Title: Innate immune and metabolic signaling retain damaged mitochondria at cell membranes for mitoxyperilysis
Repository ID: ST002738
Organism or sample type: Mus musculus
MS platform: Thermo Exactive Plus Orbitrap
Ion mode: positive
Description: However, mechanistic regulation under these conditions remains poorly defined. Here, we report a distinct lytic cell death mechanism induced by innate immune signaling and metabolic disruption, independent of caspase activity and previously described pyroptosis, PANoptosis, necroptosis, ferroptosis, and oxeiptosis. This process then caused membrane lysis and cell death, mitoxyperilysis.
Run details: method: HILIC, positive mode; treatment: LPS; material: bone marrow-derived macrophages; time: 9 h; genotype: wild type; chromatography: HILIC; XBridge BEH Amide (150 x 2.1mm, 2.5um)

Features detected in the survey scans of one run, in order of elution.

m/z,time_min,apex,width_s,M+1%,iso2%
190.9925,8.62,2.3e5,91,-,-
226.1798,8.62,2.1e5,16,-,-
214.1992,8.66,2.5e5,131,-,-
367.1317,8.66,2.4e5,156,-,-
732.5515,8.70,1.9e6,39,43,-
521.3347,8.70,4.3e5,19,35,-
388.2531,8.70,3.6e5,18,-,-
360.2370,8.70,3.0e5,85,-,-
730.5361,8.70,2.7e5,39,51,-
754.5323,8.74,4.6e5,42,-,-
152.0566,8.74,2.7e5,90,-,-
485.3578,8.74,2.5e5,21,-,-
314.0909,8.78,4.4e5,23,-,-
299.0926,8.78,3.8e5,21,-,-
585.3734,8.78,2.2e5,26,-,-
136.0617,8.81,2.5e6,28,-,-
217.1043,8.81,7.7e5,30,-,-
734.5675,8.81,6.9e5,53,52,13
260.1672,8.81,6.5e5,23,-,-
254.8231,8.81,5.6e5,21,-,-
338.0492,8.81,3.8e5,12,-,-
718.5359,8.81,3.0e5,42,55,-
246.1516,8.85,1.1e6,28,-,-
704.5199,8.85,7.1e5,28,45,-
196.8649,8.85,5.9e5,21,-,-
340.0463,8.85,3.9e5,12,-,-
343.0046,8.85,2.4e5,12,-,-
720.5519,8.85,2.3e5,28,46,-
240.0451,8.89,7.6e5,9,-,-
261.1302,8.89,6.2e5,33,-,-
706.5356,8.93,1.9e6,33,39,10
239.1484,8.93,6.6e5,23,-,-
195.1225,8.93,5.0e5,28,-,-
173.0783,8.93,4.5e5,37,-,-
284.2060,8.93,4.2e5,19,-,-
449.2784,8.93,3.6e5,12,-,-
810.6789,8.93,3.6e5,14,64,-
151.0964,8.93,3.0e5,28,-,-
832.6612,8.93,2.8e5,12,-,-
300.2008,8.93,2.5e5,21,-,-
604.5371,8.93,2.2e5,53,-,-
321.1298,8.97,1.7e6,12,15,-
135.0803,8.97,7.9e5,16,-,-
299.1480,8.97,7.8e5,16,-,-
165.0756,8.97,6.0e5,12,-,-
120.0654,8.97,5.2e5,14,-,-
728.5178,8.97,4.3e5,26,41,-
806.6453,8.97,3.5e5,14,44,-
784.6630,8.97,3.4e5,23,55,-
283.1743,8.97,2.2e5,21,-,-
344.2057,9.01,1.7e6,19,18,-
316.2110,9.01,2.5e5,19,-,-
116.0818,9.05,5.4e5,104,-,-
309.1112,9.05,3.8e5,16,-,-
305.1561,9.05,3.2e5,28,-,-
700.5694,9.09,1.5e6,14,47,-
722.5515,9.09,1.1e6,12,44,-
682.5583,9.09,4.0e5,12,46,-
250.0928,9.09,3.2e5,30,-,-
219.9406,9.09,3.2e5,23,-,-
221.9376,9.09,2.6e5,21,-,-
169.0687,9.09,2.6e5,47,-,-
490.2427,9.13,3.2e5,14,-,-
678.5039,9.17,7.4e5,16,39,-
96.9217,9.17,3.7e5,59,-,-
374.7339,9.17,3.4e5,23,-,-
256.8201,9.20,1.8e6,16,-,-
138.9064,9.20,1.7e6,19,-,-
198.8619,9.20,1.3e6,16,-,-
196.8649,9.20,1.3e6,19,-,-
140.9034,9.20,1.1e6,19,-,-
258.8171,9.20,8.0e5,16,-,-
127.0501,9.20,7.3e5,12,-,-
314.7784,9.20,6.7e5,16,-,-
316.7754,9.20,4.2e5,21,-,-
372.7368,9.20,4.2e5,16,-,-
312.7814,9.20,4.0e5,19,-,-
343.0046,9.20,3.9e5,14,-,-
200.8590,9.20,3.7e5,21,-,-
238.0445,9.20,3.0e5,21,-,-
376.1890,9.20,2.8e5,9,-,-
341.0075,9.20,2.7e5,14,-,-
522.9781,9.20,2.6e5,33,-,-
254.8230,9.24,1.3e6,16,-,-
194.0809,9.24,5.5e5,14,-,-
340.0461,9.24,4.3e5,14,-,-
323.1050,9.24,2.6e5,9,-,-
430.6955,9.24,2.4e5,12,-,-
265.0788,9.24,2.2e5,21,-,-
81.0447,9.32,2.4e6,14,-,-
150.0549,9.32,2.2e6,44,-,-
85.0395,9.32,1.8e6,14,-,-
408.1941,9.32,1.1e6,14,27,-
393.1580,9.32,9.1e5,12,-,-
114.0371,9.32,2.6e5,9,-,-
327.0053,9.36,2.3e6,23,11,-
348.9872,9.36,1.9e6,60,11,-
370.9691,9.36,1.7e6,33,9,-
379.0687,9.36,1.1e6,12,-,-
272.1372,9.36,4.1e5,45,-,-
